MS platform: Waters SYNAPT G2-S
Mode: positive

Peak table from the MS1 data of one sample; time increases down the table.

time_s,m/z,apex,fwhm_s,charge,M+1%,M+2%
727,558.092,2.5e2,52,-,-,-
727,553.222,2.1e2,28,-,-,-
730,190.098,3.2e2,31,-,-,-
730,193.130,3.1e2,15,-,-,-
730,290.847,2.5e2,20,-,-,-
730,181.093,2.4e2,36,-,-,-
730,559.087,1.9e2,51,-,-,-
734,546.812,4.2e2,23,-,-,-
734,191.128,2.9e2,43,-,-,-
734,204.124,2.8e2,56,-,-,-
738,410.845,1.1e3,103,-,-,-
738,343.170,3.9e2,52,-,-,-
738,255.120,3.1e2,48,-,-,-
738,181.134,2.1e2,31,-,-,-
738,220.144,1.8e2,20,-,-,-
742,233.077,9.5e2,215,-,-,-
742,586.321,5.9e2,35,3,66,-
742,377.208,3.8e2,75,-,-,-
742,782.726,3.2e2,47,-,-,-
742,620.999,3.2e2,44,-,-,-
742,457.274,3.0e2,36,-,-,-
742,153.139,2.3e2,108,-,-,-
742,113.071,2.3e2,72,-,-,-
742,772.692,1.9e2,44,-,-,-
742,803.649,1.9e2,28,-,-,-
746,625.294,6.9e2,36,-,-,-
746,654.978,4.7e2,23,-,-,-
746,615.943,4.5e2,36,-,-,-
746,605.992,4.5e2,31,-,-,-
746,630.783,4.4e2,23,-,-,-
746,591.645,4.1e2,33,3,68,-
746,277.103,3.2e2,95,-,-,-
746,645.302,3.1e2,20,-,-,-
746,645.293,2.5e2,44,-,-,-
750,581.270,7.1e2,28,3,91,-
750,561.271,7.0e2,28,3,77,-
750,561.965,6.9e2,36,3,77,-
750,610.621,6.8e2,31,3,87,-
750,576.640,6.6e2,51,3,98,-
750,571.315,6.5e2,23,-,-,-
750,605.630,6.3e2,36,-,-,-
750,586.594,5.5e2,39,-,-,-
750,634.647,5.2e2,28,-,-,-
750,575.941,4.9e2,23,3,117,-
750,834.746,4.9e2,39,-,-,-
750,630.622,4.8e2,35,-,-,-
750,532.612,4.1e2,28,3,103,-
750,127.086,4.0e2,36,-,-,-
750,571.984,3.5e2,36,-,-,-
750,565.991,3.5e2,23,-,-,-
750,569.664,3.2e2,51,-,-,-
750,620.304,3.2e2,21,-,-,-
750,160.086,2.8e2,63,-,-,-
750,564.340,2.7e2,20,-,-,-
750,177.102,2.7e2,33,-,-,-
750,464.854,2.6e2,39,-,-,-
755,786.383,8.4e2,44,2,113,-
755,816.385,7.8e2,28,2,65,-
755,590.620,7.3e2,28,3,87,-
755,761.564,7.2e2,20,-,-,-
755,547.292,7.1e2,16,3,77,-
755,556.640,7.1e2,23,3,100,-
755,541.964,5.6e2,33,3,128,-
755,830.407,5.5e2,33,2,95,-
755,639.970,5.3e2,31,-,-,-
755,735.414,5.2e2,28,-,-,-
755,527.291,4.7e2,23,3,93,-
755,779.443,3.7e2,24,2,64,-
755,241.177,3.6e2,39,-,-,-
755,757.434,3.4e2,23,-,-,-
755,800.909,3.1e2,16,-,-,-
755,780.349,2.6e2,31,-,-,-
755,577.241,2.5e2,39,-,-,-
755,304.298,2.4e2,28,-,-,-
758,794.369,1.1e3,20,2,54,-
758,764.373,1.0e3,28,2,69,-
758,728.330,9.8e2,28,2,57,-
758,601.271,9.1e2,28,-,-,-
758,595.947,9.0e2,23,-,-,-
758,838.398,8.8e2,31,2,72,-
758,772.356,8.6e2,25,2,68,-
758,808.400,8.5e2,28,-,-,-
758,152.118,7.1e2,120,-,-,-
758,585.994,6.3e2,24,-,-,-
758,546.927,4.3e2,20,-,-,-
758,683.905,3.3e2,20,-,-,-
758,579.347,2.8e2,44,-,-,-
758,430.387,2.4e2,87,-,-,-
758,329.227,2.3e2,75,-,-,-
762,698.332,9.9e2,15,-,-,-
762,750.345,9.7e2,28,2,79,-
762,713.402,7.2e2,28,-,-,-
762,586.928,6.9e2,28,3,57,-
762,720.346,6.6e2,41,2,100,-
762,669.878,5.4e2,31,-,-,-
762,677.364,5.2e2,25,-,-,-
762,714.306,4.7e2,28,-,-,-
762,567.262,4.1e2,20,-,-,-
762,611.326,4.0e2,28,-,-,-
762,596.282,3.6e2,16,-,-,-
762,227.125,3.6e2,64,-,-,-
762,699.375,3.3e2,31,-,-,-
762,681.265,3.1e2,67,-,-,-
762,705.418,2.8e2,28,-,-,-
762,206.127,2.6e2,35,-,-,-
762,555.945,2.4e2,20,-,-,-
762,400.216,2.3e2,80,-,-,-
766,536.161,1.9e3,20,-,-,-
766,537.161,1.2e3,35,-,-,-
766,742.354,8.1e2,28,2,97,-
766,625.347,8.1e2,16,-,-,-
766,662.291,6.8e2,28,-,-,-
766,684.304,6.7e2,24,2,83,-
766,632.297,6.6e2,28,-,-,-
766,139.123,6.3e2,192,-,-,-
766,647.365,6.3e2,28,-,-,-
766,552.230,5.9e2,24,-,-,-
766,691.386,5.2e2,33,2,106,-
766,551.321,4.9e2,36,-,-,-
766,661.390,4.5e2,16,-,-,-
766,706.318,4.5e2,23,-,-,-
766,595.348,4.3e2,44,-,-,-
766,801.343,4.3e2,28,-,-,-
766,587.244,4.3e2,31,-,-,-
766,567.301,4.3e2,44,-,-,-
766,204.122,3.7e2,31,-,-,-
766,757.314,3.4e2,28,-,-,-
766,618.264,3.3e2,36,-,-,-
766,301.138,3.3e2,40,-,-,-
766,560.312,2.9e2,31,-,-,-
766,575.950,2.4e2,36,-,-,-
770,405.171,7.0e2,80,-,-,-
770,654.305,6.7e2,36,1,46,-
770,676.320,6.4e2,28,-,-,-
770,493.273,6.4e2,36,-,-,-
770,381.108,6.3e2,151,-,-,-
770,354.283,6.3e2,184,-,-,-
770,603.338,6.1e2,33,2,58,-
770,640.281,5.9e2,33,2,52,-
770,845.369,5.9e2,40,1,52,-
770,500.218,5.5e2,20,-,-,-
770,581.326,5.3e2,33,-,-,-
770,559.314,4.0e2,33,-,-,-
770,124.076,3.1e2,41,-,-,-
770,166.134,2.7e2,33,-,-,-
770,545.289,2.6e2,28,-,-,-
774,544.241,6.7e2,16,-,-,-
774,566.257,6.1e2,21,-,-,-
774,471.262,5.9e2,40,-,-,-
774,522.229,5.7e2,23,-,-,-
774,515.286,4.8e2,33,-,-,-
774,485.284,4.0e2,31,-,-,-
774,285.203,3.3e2,40,-,-,-
774,537.803,2.9e2,28,-,-,-
774,387.131,1.8e2,20,-,-,-
778,138.102,1.1e3,232,-,-,-
778,483.176,7.5e2,20,-,-,-
778,175.132,5.5e2,120,-,-,-
778,507.296,5.2e2,28,-,-,-
778,817.314,4.7e2,31,-,-,-
778,593.216,4.2e2,24,-,-,-
778,355.283,4.2e2,84,-,-,-
778,245.136,4.1e2,232,-,-,-
778,362.148,3.0e2,76,-,-,-
778,174.082,2.6e2,28,-,-,-
783,245.099,1.1e3,126,-,-,-
783,166.108,4.5e2,48,-,-,-
783,190.133,4.3e2,23,-,-,-
783,218.107,4.3e2,28,-,-,-
783,305.154,4.2e2,56,-,-,-
783,277.105,3.2e2,20,-,-,-
783,352.102,3.2e2,28,-,-,-
783,750.769,2.7e2,31,-,-,-
783,313.163,2.5e2,20,-,-,-
786,111.092,1.0e3,232,-,-,-
786,151.122,5.5e2,103,-,-,-
786,136.048,2.8e2,88,-,-,-
789,630.777,6.0e2,36,-,-,-
789,217.144,2.8e2,56,-,-,-
794,375.212,2.1e3,240,-,-,-
794,146.980,1.9e3,24,-,-,-
794,122.096,1.4e3,236,-,-,-
794,290.072,1.2e3,28,-,-,-
794,139.915,1.2e3,20,-,-,-
794,110.071,9.3e2,89,-,-,-
794,259.915,9.0e2,17,-,-,-
794,107.060,7.9e2,24,-,-,-
794,178.122,7.2e2,17,-,-,-
794,191.128,6.6e2,20,-,-,-
794,463.874,6.6e2,17,-,-,-
794,249.047,5.4e2,61,-,-,-
794,292.071,5.4e2,24,-,-,-
794,291.862,4.9e2,32,-,-,-
794,302.077,3.0e2,23,-,-,-
798,148.087,2.1e3,28,-,-,-
798,614.808,2.0e3,13,-,-,-
798,494.806,1.6e3,13,-,-,-
798,403.108,1.3e3,13,-,-,-
798,782.729,1.3e3,13,-,-,-
798,766.757,1.2e3,17,-,-,-
798,479.848,9.9e2,17,-,-,-
798,714.740,9.8e2,17,-,-,-
798,206.885,8.2e2,25,-,-,-
798,836.737,8.1e2,13,-,-,-
798,108.081,7.8e2,25,-,-,-
798,426.820,6.9e2,25,-,-,-
798,412.845,6.7e2,17,-,-,-
798,151.086,5.5e2,36,-,-,-
798,290.846,5.3e2,20,-,-,-
798,136.087,5.1e2,36,-,-,-
798,151.098,5.1e2,33,-,-,-
798,411.861,5.0e2,20,-,-,-
798,496.806,4.7e2,20,-,-,-
803,166.084,1.5e3,28,-,-,-
803,166.097,1.5e3,33,-,-,-
803,149.082,1.3e3,12,-,-,-
803,216.922,1.1e3,20,-,-,-
803,125.071,1.1e3,12,-,-,-
806,133.063,1.5e3,28,-,-,-
811,197.916,2.4e3,12,-,-,-
811,113.940,9.4e2,36,-,-,-
811,258.862,9.2e2,33,-,-,-
811,244.916,7.0e2,16,-,-,-
811,154.967,6.9e2,16,-,-,-
811,132.955,6.2e2,12,-,-,-
811,127.955,5.9e2,16,-,-,-
811,202.895,5.8e2,33,-,-,-
811,110.977,3.9e2,24,-,-,-
811,265.863,2.8e2,33,-,-,-
814,131.930,2.2e3,12,-,-,-
814,115.979,7.7e2,24,-,-,-
814,127.980,6.8e2,20,-,-,-
814,230.867,5.8e2,20,-,-,-
818,111.968,1.3e3,36,-,-,-
818,160.964,8.7e2,33,-,-,-
818,139.963,6.6e2,28,-,-,-
818,112.978,3.9e2,43,-,-,-
818,143.973,2.3e2,28,-,-,-
822,279.863,1.6e3,36,-,-,-
822,258.885,1.1e3,44,-,-,-
822,217.859,1.0e3,24,-,-,-
822,246.861,8.2e2,36,-,-,-
822,186.954,6.6e2,28,-,-,-
822,138.959,4.6e2,28,-,-,-
822,102.013,4.5e2,44,-,-,-
822,295.837,3.6e2,20,-,-,-
822,293.853,3.2e2,52,-,-,-
822,155.960,2.9e2,44,-,-,-
822,305.862,2.7e2,40,-,-,-
822,331.843,2.6e2,20,-,-,-
822,231.913,2.5e2,24,-,-,-
822,313.881,2.2e2,24,-,-,-
826,131.950,2.3e3,39,-,-,-
826,172.976,2.2e3,39,-,-,-
826,307.858,1.7e3,47,-,-,-
826,275.887,1.7e3,31,-,-,-
826,201.886,1.7e3,43,-,-,-
826,247.891,1.6e3,55,1,13,-
826,392.812,1.3e3,31,-,-,-
826,145.930,1.3e3,36,-,-,-
826,222.959,8.8e2,68,-,-,-
826,234.861,8.6e2,49,-,-,-
826,100.932,8.6e2,39,-,-,-
826,188.937,7.3e2,44,-,-,-
826,375.849,5.8e2,24,-,-,-
826,260.861,5.5e2,28,-,-,-
826,290.856,5.0e2,28,-,-,-
826,185.892,4.1e2,72,-,-,-
826,408.852,3.7e2,20,-,-,-
826,210.407,3.6e2,24,-,-,-
826,379.782,3.0e2,24,-,-,-
826,180.423,2.6e2,16,-,-,-
826,201.865,2.5e2,44,-,-,-
826,162.936,2.3e2,47,-,-,-
826,242.379,1.9e2,23,-,-,-
831,101.940,1.6e3,39,-,-,-
831,124.956,1.4e3,36,-,-,-
831,411.754,1.3e3,32,1,21,-
831,303.882,1.2e3,40,-,-,-
831,135.992,9.8e2,44,-,-,-
831,218.866,8.7e2,39,-,-,-
831,453.784,8.3e2,28,-,-,-
831,172.861,7.7e2,39,-,-,-
831,219.898,6.5e2,39,-,-,-
831,150.914,6.4e2,67,-,-,-
831,136.463,5.6e2,28,-,-,-
831,367.825,5.4e2,40,-,-,-
831,255.943,5.2e2,20,-,-,-
831,269.872,4.8e2,36,-,-,-
831,389.813,4.7e2,75,-,-,-
831,124.976,4.0e2,40,-,-,-
831,142.930,3.9e2,31,-,-,-
831,282.220,3.8e2,60,-,-,-
831,128.971,3.6e2,20,-,-,-
831,425.781,3.6e2,31,-,-,-
831,173.870,3.3e2,28,-,-,-
831,390.816,2.9e2,36,-,-,-
831,114.935,2.5e2,31,-,-,-
831,234.939,2.1e2,28,-,-,-
831,325.829,2.0e2,32,-,-,-
834,179.917,1.6e3,79,-,-,-
834,322.887,1.1e3,28,-,-,-
834,197.909,9.3e2,44,-,-,-
834,192.921,8.5e2,39,-,-,-
834,177.901,6.7e2,55,-,-,-
834,131.962,6.1e2,20,-,-,-
834,325.868,5.4e2,31,-,-,-
834,173.980,5.0e2,31,-,-,-
834,196.410,4.3e2,32,-,-,-
834,173.930,3.9e2,40,-,-,-
834,110.961,3.8e2,47,-,-,-
834,207.109,3.6e2,63,-,-,-
834,157.898,3.0e2,44,-,-,-
834,128.950,2.9e2,28,-,-,-
834,171.419,2.8e2,24,-,-,-
834,261.919,2.6e2,31,-,-,-
834,189.933,2.2e2,31,-,-,-
834,201.401,1.9e2,31,-,-,-
834,182.932,1.7e2,23,-,-,-
839,196.912,1.9e3,52,-,-,-
839,276.883,1.2e3,36,-,-,-
839,193.916,1.2e3,67,-,-,-
839,194.927,8.2e2,55,-,-,-
839,246.894,6.5e2,32,-,-,-
839,174.876,4.8e2,28,-,-,-
839,210.939,4.2e2,39,-,-,-
839,177.965,4.2e2,44,-,-,-
839,385.836,4.0e2,40,-,-,-
839,337.860,3.3e2,44,-,-,-
839,221.912,2.8e2,20,-,-,-
839,165.921,2.7e2,32,-,-,-
839,312.838,2.5e2,36,-,-,-
839,220.931,2.2e2,51,-,-,-
839,207.930,2.2e2,44,-,-,-
839,127.971,2.2e2,47,-,-,-
839,170.981,2.0e2,36,-,-,-
839,241.917,1.5e2,32,-,-,-
839,359.838,1.3e2,31,-,-,-
842,192.929,5.6e2,39,-,-,-
842,197.900,5.0e2,36,-,-,-
842,233.875,4.9e2,31,-,-,-
842,206.948,3.6e2,40,-,-,-
842,412.758,2.6e2,31,-,-,-
842,193.949,2.5e2,42,-,-,-
842,267.872,2.4e2,68,-,-,-
842,192.912,2.2e2,51,-,-,-
842,259.895,1.7e2,23,-,-,-
845,287.917,6.1e2,31,-,-,-
845,220.924,3.7e2,28,-,-,-
845,101.986,2.2e2,24,-,-,-
845,113.953,2.1e2,28,-,-,-
845,168.924,1.9e2,20,-,-,-
845,247.881,1.9e2,39,-,-,-
845,329.842,1.7e2,47,-,-,-
850,183.956,2.9e2,52,-,-,-
850,183.926,2.3e2,52,-,-,-
850,358.838,1.6e2,24,-,-,-
850,373.810,1.5e2,28,-,-,-
850,235.939,1.3e2,32,-,-,-
853,130.008,2.6e2,63,-,-,-
853,260.890,2.6e2,20,-,-,-
853,177.128,2.1e2,36,-,-,-
853,195.085,2.1e2,39,-,-,-
853,274.891,1.5e2,28,-,-,-
858,234.944,2.5e2,47,-,-,-
858,288.913,2.5e2,36,-,-,-
858,289.904,1.8e2,28,-,-,-
858,173.959,1.5e2,23,-,-,-
862,153.910,4.5e2,47,-,-,-
862,285.879,4.2e2,67,-,-,-
862,183.921,3.0e2,60,-,-,-
862,252.896,2.6e2,44,-,-,-
862,179.990,2.0e2,47,-,-,-
862,207.944,1.9e2,52,-,-,-
862,332.092,1.7e2,28,-,-,-
862,367.818,1.6e2,36,-,-,-
862,129.981,1.4e2,32,-,-,-
866,261.903,2.1e2,16,-,-,-
866,248.958,2.0e2,55,-,-,-
866,267.951,1.6e2,50,-,-,-
866,141.070,1.4e2,32,-,-,-
866,295.868,1.2e2,50,-,-,-
866,179.935,1.2e2,28,-,-,-
873,248.900,2.3e2,47,-,-,-
878,166.956,3.2e2,23,-,-,-
878,174.128,2.8e2,68,-,-,-
878,425.780,1.1e2,19,-,-,-
